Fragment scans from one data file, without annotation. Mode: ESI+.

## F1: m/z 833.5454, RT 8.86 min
strong (>30%): 184.0728
medium (5-30%): 185.0763 364.6598 522.1426 735.5649 799.1296
weak (<5%): 74.0420 75.0684

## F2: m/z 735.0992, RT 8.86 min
strong (>30%): 184.0729
medium (5-30%): 185.0764

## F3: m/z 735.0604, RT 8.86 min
strong (>30%): 184.0729
medium (5-30%): 185.0764

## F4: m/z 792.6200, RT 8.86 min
strong (>30%): 184.0728
medium (5-30%): 734.5627
weak (<5%): 83.9079 86.0965 188.9901 198.9808 244.1704

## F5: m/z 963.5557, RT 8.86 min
strong (>30%): 605.5463
medium (5-30%): 110.8468 183.8140 549.4168 769.9863 898.6085

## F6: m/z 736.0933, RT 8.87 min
strong (>30%): 184.0729
medium (5-30%): 185.0765 186.0771

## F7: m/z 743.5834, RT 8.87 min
strong (>30%): 184.0728
medium (5-30%): 185.0760 734.5602 735.5653
weak (<5%): 86.0964 273.8916 602.5151

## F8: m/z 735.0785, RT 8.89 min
strong (>30%): 184.0729
medium (5-30%): 185.0764

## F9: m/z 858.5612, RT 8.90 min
strong (>30%): 184.0729
medium (5-30%): 304.9022 504.9313 760.5850
weak (<5%): 69.0178 156.0272 345.8904 516.8870 618.5151 656.0773

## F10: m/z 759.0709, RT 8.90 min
strong (>30%): 184.0728
medium (5-30%): 86.0963 146.9814 185.0760 283.1631 573.4824 756.5389
weak (<5%): 68.9934 122.0083 210.2174 755.9499

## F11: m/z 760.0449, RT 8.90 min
strong (>30%): 184.0729

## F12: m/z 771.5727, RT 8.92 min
strong (>30%): 184.0729
medium (5-30%): 146.9816 185.0764 599.4946
weak (<5%): 86.0962 723.4938 760.5800

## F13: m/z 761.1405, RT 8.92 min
strong (>30%): 184.0730
medium (5-30%): 185.0765

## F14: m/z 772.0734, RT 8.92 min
strong (>30%): 184.0728
medium (5-30%): 86.0962 146.9815 185.0767
weak (<5%): 577.5205 599.4975 600.5002 723.4836 724.4899 760.5768 761.5812

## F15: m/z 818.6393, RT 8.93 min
strong (>30%): 184.0729
medium (5-30%): 447.7026 448.6562 760.5785
weak (<5%): 152.9766

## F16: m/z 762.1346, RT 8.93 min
strong (>30%): 184.0729
medium (5-30%): 185.0764 186.0771

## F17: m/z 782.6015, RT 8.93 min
strong (>30%): 86.0962 146.9814 184.0727 599.4989 723.4915
medium (5-30%): 577.5195
weak (<5%): 222.2404 256.3122 281.2809 467.2536 723.2936

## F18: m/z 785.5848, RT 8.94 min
strong (>30%): 184.0726
medium (5-30%): 56.0591 73.0318 185.0756 343.9725 642.1604

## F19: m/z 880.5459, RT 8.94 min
strong (>30%): 723.4902 782.5649
medium (5-30%): 70.9449 99.0268 146.9814 215.8950 519.7734 577.5175 599.4991 617.1910 680.0323 808.3544

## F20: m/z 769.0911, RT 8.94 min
strong (>30%): 184.0728
medium (5-30%): 760.5823
weak (<5%): 185.0762 761.5854

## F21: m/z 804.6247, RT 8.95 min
strong (>30%): 184.0728
medium (5-30%): 760.5758
weak (<5%): 56.0588 64.0345 202.7992 398.3891 616.8237

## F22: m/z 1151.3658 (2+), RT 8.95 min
strong (>30%): 184.0730 760.5813 782.5640
medium (5-30%): 437.4609 455.7885 599.5024 723.4937 761.5866 783.5672 821.9576 909.9631 1004.1388 1393.7291 1520.1510 1521.1615 1542.1257 1543.1318 1626.6622
weak (<5%): 181.7611 213.4925 365.4431 549.5668

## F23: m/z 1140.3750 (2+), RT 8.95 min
strong (>30%): 184.0729 760.5816 1520.1575
medium (5-30%): 761.5870 1521.1665
weak (<5%): 185.0756

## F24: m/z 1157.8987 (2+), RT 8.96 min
strong (>30%): 184.0729 760.5821 761.5856 1521.1594
medium (5-30%): 1520.1626 1522.1667
weak (<5%): 185.0761 762.5900

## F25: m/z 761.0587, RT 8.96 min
strong (>30%): 184.0729
medium (5-30%): 185.0764

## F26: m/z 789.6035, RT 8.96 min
strong (>30%): 184.0730 185.0764
medium (5-30%): 186.0774 187.0816 789.6000
weak (<5%): 173.9033 577.1660

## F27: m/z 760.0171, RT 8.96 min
strong (>30%): 184.0729

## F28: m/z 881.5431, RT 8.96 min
strong (>30%): 724.4913 783.5660
medium (5-30%): 146.1273 258.3130 309.9814 357.8842 451.7050 553.5090 600.4988

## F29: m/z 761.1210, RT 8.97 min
strong (>30%): 184.0729
medium (5-30%): 185.0763

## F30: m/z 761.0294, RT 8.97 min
strong (>30%): 184.0729
medium (5-30%): 185.0764

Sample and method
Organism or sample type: Homo sapiens
Mass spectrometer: Thermo Q Exactive Orbitrap
Study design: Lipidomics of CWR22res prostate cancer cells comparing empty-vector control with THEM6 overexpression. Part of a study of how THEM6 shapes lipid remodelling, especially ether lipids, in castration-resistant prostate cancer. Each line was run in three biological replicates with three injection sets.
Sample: strain: CWR22res; extract: butanol-methanol 1:1; genotype: empty vector control; material: prostate cancer cells; condition: CWR22res_EV
Project: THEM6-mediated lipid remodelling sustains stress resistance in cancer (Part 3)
